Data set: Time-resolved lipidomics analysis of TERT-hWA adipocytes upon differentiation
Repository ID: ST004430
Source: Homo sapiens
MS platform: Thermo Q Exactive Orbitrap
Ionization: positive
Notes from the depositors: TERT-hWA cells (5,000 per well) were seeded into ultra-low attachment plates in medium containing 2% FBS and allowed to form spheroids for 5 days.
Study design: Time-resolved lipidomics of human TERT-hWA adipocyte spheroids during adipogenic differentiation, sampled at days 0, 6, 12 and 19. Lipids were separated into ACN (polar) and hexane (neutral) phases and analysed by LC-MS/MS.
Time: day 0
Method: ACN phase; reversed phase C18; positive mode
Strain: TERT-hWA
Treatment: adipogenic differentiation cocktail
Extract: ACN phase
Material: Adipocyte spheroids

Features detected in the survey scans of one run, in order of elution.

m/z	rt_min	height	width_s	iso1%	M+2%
348.2020	19.04	4.1e4	24	-	-
974.8148	19.09	7.0e4	643	-	-
830.8082	19.09	5.0e4	138	-	-
346.0321	19.09	4.5e4	125	-	-
357.2038	19.09	4.4e4	35	-	-
330.1912	19.09	4.0e4	35	-	-
659.5137	19.13	4.9e4	42	-	-
392.2288	19.13	4.3e4	45	-	-
358.8542	19.13	4.0e4	32	-	-
322.2957	19.17	4.5e4	32	-	-
344.1858	19.17	4.3e4	24	-	-
834.2403	19.17	4.0e4	53	-	-
613.1837	19.17	3.9e4	40	-	-
289.1774	19.17	3.7e4	40	-	-
279.1802	19.22	4.4e4	16	-	-
341.2668	19.26	4.8e4	66	-	-
672.5266	19.26	4.6e4	157	-	-
638.6568	19.26	4.3e4	50	-	-
319.2846	19.31	4.3e4	157	-	-
256.1547	19.31	3.8e4	24	-	-
838.8392	19.35	1.5e5	894	-	-
264.9286	19.35	8.2e4	923	-	-
344.0350	19.35	4.8e4	24	-	-
446.8883	19.39	8.6e4	898	-	-
787.8419	19.39	6.4e4	670	-	-
321.2055	19.39	4.9e4	32	-	-
353.1939	19.39	4.4e4	42	-	-
263.1628	19.39	4.1e4	34	-	-
400.9032	19.44	4.7e4	77	-	-
427.2461	19.48	5.5e4	590	-	-
606.7874	19.48	3.9e4	21	-	-
604.7905	19.53	4.7e4	29	-	-
276.1446	19.53	4.2e4	45	-	-
400.2976	19.53	4.0e4	21	-	-
353.1574	19.57	6.0e4	146	-	-
409.2722	19.57	5.2e4	453	-	-
555.1772	19.57	4.3e4	32	-	-
448.3507	19.62	4.5e4	53	-	-
283.9731	19.62	4.3e4	40	-	-
693.8372	19.62	4.2e4	45	-	-
369.2976	19.62	3.8e4	32	-	-
898.7896	19.66	1.2e5	24	50	-
700.6284	19.66	1.0e5	24	47	-
903.7412	19.66	9.3e4	16	74	-
752.7913	19.70	7.2e4	898	-	-
851.7106	19.70	5.9e4	13	-	-
846.7556	19.70	5.7e4	13	-	-
427.8470	19.70	4.9e4	228	-	-
378.9008	19.75	8.6e4	925	-	-
384.3474	19.75	4.5e4	34	-	-
441.2106	19.75	4.1e4	21	-	-
279.1935	19.75	4.0e4	27	-	-
877.7261	19.79	1.1e5	16	73	-
872.7705	19.79	1.0e5	19	-	-
641.8384	19.79	1.0e5	930	-	-
833.2426	19.79	4.5e4	53	-	-
257.1745	19.79	4.4e4	24	-	-
631.8095	19.79	4.0e4	32	-	-
261.1312	19.84	6.3e4	696	-	-
357.2038	19.84	4.4e4	19	-	-
464.2935	19.84	4.3e4	16	-	-
495.8345	19.88	5.3e4	96	-	-
613.1835	19.93	4.7e4	29	-	-
400.2977	19.93	4.6e4	21	-	-
896.7982	19.97	1.0e5	882	-	-
468.8903	19.97	6.2e4	24	-	-
337.1624	19.97	5.4e4	80	-	-
344.1855	19.97	4.5e4	29	-	-
276.1445	19.97	4.3e4	13	-	-
626.8452	20.01	1.2e5	955	-	-
1032.7733	20.01	4.8e4	114	-	-
672.5263	20.06	5.0e4	34	-	-
344.0349	20.06	4.6e4	27	-	-
886.7688	20.10	7.0e4	808	-	-
315.1497	20.10	5.7e4	58	-	-
351.1782	20.10	4.9e4	242	-	-
538.8004	20.10	4.9e4	69	-	-
615.5805	20.10	4.9e4	56	-	-
555.1774	20.10	4.7e4	66	-	-
855.8292	20.10	4.5e4	42	-	-
400.9032	20.15	5.2e4	77	-	-
276.1809	20.15	4.9e4	152	-	-
341.0940	20.15	4.1e4	29	-	-
702.5371	20.19	5.7e4	231	-	-
291.1570	20.19	4.2e4	24	-	-
367.2102	20.19	4.0e4	21	-	-
274.1887	20.19	4.0e4	19	-	-
556.9440	20.24	5.0e4	106	-	-
346.0320	20.24	4.9e4	80	-	-
279.1802	20.24	4.2e4	32	-	-
352.1031	20.28	6.7e4	848	-	-
286.2743	20.28	5.0e4	80	-	-
350.2178	20.28	4.9e4	42	-	-
285.9649	20.28	4.4e4	24	-	-
305.1721	20.28	4.3e4	50	-	-
604.7903	20.28	4.0e4	21	-	-
682.8069	20.32	1.3e5	917	-	-
265.1049	20.32	5.6e4	64	-	-
563.8221	20.32	5.0e4	72	-	-
330.2641	20.32	4.9e4	196	-	-
319.2846	20.37	5.1e4	19	-	-
384.3475	20.37	4.5e4	21	-	-
329.2303	20.41	6.6e4	183	-	-
302.2329	20.41	4.3e4	13	-	-
296.2072	20.41	4.0e4	40	-	-
651.8674	20.46	1.0e5	901	-	-
300.2537	20.46	5.2e4	375	-	-
441.2104	20.46	4.7e4	19	-	-
803.5442	20.46	4.2e4	40	-	-
762.8207	20.50	7.5e4	821	-	-
338.2321	20.50	5.2e4	141	-	-
489.8764	20.50	4.3e4	19	-	-
628.1942	20.50	4.2e4	24	-	-
777.8132	20.54	6.2e4	858	-	-
541.4512	20.54	5.7e4	578	-	-
409.2720	20.54	5.6e4	157	-	-
301.1632	20.54	5.5e4	263	-	-
344.0349	20.54	5.3e4	19	-	-
291.1935	20.54	4.4e4	34	-	-
900.8034	20.59	1.5e5	19	81	-
820.7788	20.59	6.0e4	449	-	-
369.2978	20.59	5.2e4	37	-	-
468.8902	20.59	4.5e4	29	-	-
853.7265	20.63	9.9e4	32	63	-
567.8926	20.63	6.7e4	851	-	-
849.7740	20.63	6.4e4	29	-	-
400.2974	20.63	4.9e4	43	-	-
439.8724	20.63	4.8e4	133	-	-
558.8576	20.68	1.5e5	949	-	-
319.2845	20.68	4.4e4	13	-	-
818.7817	20.72	8.0e4	903	-	-
895.7163	20.72	6.8e4	11	-	-
638.6567	20.72	5.3e4	43	-	-
353.1938	20.72	5.2e4	77	-	-
665.4613	20.72	4.5e4	53	-	-
332.9159	20.77	6.5e4	661	-	-
421.8889	20.77	5.2e4	213	-	-
267.2319	20.77	4.4e4	64	-	-
283.9732	20.81	4.4e4	13	-	-
822.7536	20.81	4.3e4	16	-	-
735.5396	20.85	1.0e5	16	-	-
736.5432	20.85	7.9e4	24	-	-
730.5844	20.85	6.6e4	13	-	-
263.1631	20.85	4.5e4	32	-	-
351.1781	20.85	4.5e4	59	-	-
848.7702	20.90	1.0e5	32	-	-
954.7561	20.90	4.8e4	56	-	-
464.2933	20.90	4.7e4	27	-	-
288.2254	20.90	4.5e4	48	-	-
377.2687	20.90	4.4e4	19	-	-
295.1896	20.90	3.9e4	16	-	-
392.2288	20.94	4.7e4	29	-	-
688.5217	20.94	4.4e4	24	-	-
906.8267	20.99	9.1e4	840	-	-
801.6952	20.99	6.2e4	22	-	-
327.3818	20.99	5.4e4	93	-	-
448.3506	20.99	4.8e4	40	-	-
384.3473	20.99	4.1e4	27	-	-
614.8194	21.03	1.4e5	965	-	-
352.2336	21.03	4.9e4	67	-	-
562.5204	21.03	4.2e4	64	-	-
701.4089	21.03	4.1e4	43	-	-
480.1583	21.08	5.9e4	558	-	-
803.5440	21.08	5.4e4	32	-	-
279.1802	21.08	5.0e4	69	-	-
274.1885	21.08	4.6e4	16	-	-
379.2529	21.12	4.8e4	72	-	-
333.2032	21.12	4.4e4	16	-	-
441.2105	21.12	4.3e4	43	-	-
628.1933	21.12	4.0e4	19	-	-
855.8298	21.12	3.9e4	19	-	-
563.3704	21.17	4.9e4	40	-	-
257.2113	21.17	4.3e4	35	-	-
295.9427	21.21	5.0e4	380	-	-
408.3324	21.21	4.3e4	27	-	-
463.1312	21.26	4.3e4	27	-	-
310.9132	21.30	6.1e4	851	-	-
258.2068	21.30	5.7e4	634	-	-
298.2458	21.30	5.3e4	202	-	-
560.4234	21.30	4.7e4	32	-	-
267.2320	21.30	4.3e4	19	-	-
322.2954	21.30	4.1e4	43	-	-
350.2179	21.30	4.1e4	35	-	-
604.7903	21.34	4.3e4	24	-	-
583.8798	21.39	1.4e5	903	-	-
462.1471	21.39	8.1e4	173	-	-
315.1499	21.39	5.7e4	64	-	-
287.9617	21.39	4.5e4	48	-	-
492.4415	21.39	4.1e4	13	-	-
378.3213	21.39	4.1e4	27	-	-
672.5260	21.43	5.0e4	96	-	-
606.7877	21.43	4.7e4	45	-	-
274.1713	21.48	6.2e4	390	-	-
830.8081	21.48	6.0e4	112	-	-
341.2668	21.48	5.1e4	16	-	-
349.2369	21.48	3.9e4	32	-	-
923.7471	21.52	6.2e4	21	-	-
377.2688	21.52	4.6e4	16	-	-
810.7531	21.57	7.5e4	67	-	-
815.7110	21.57	6.2e4	29	-	-
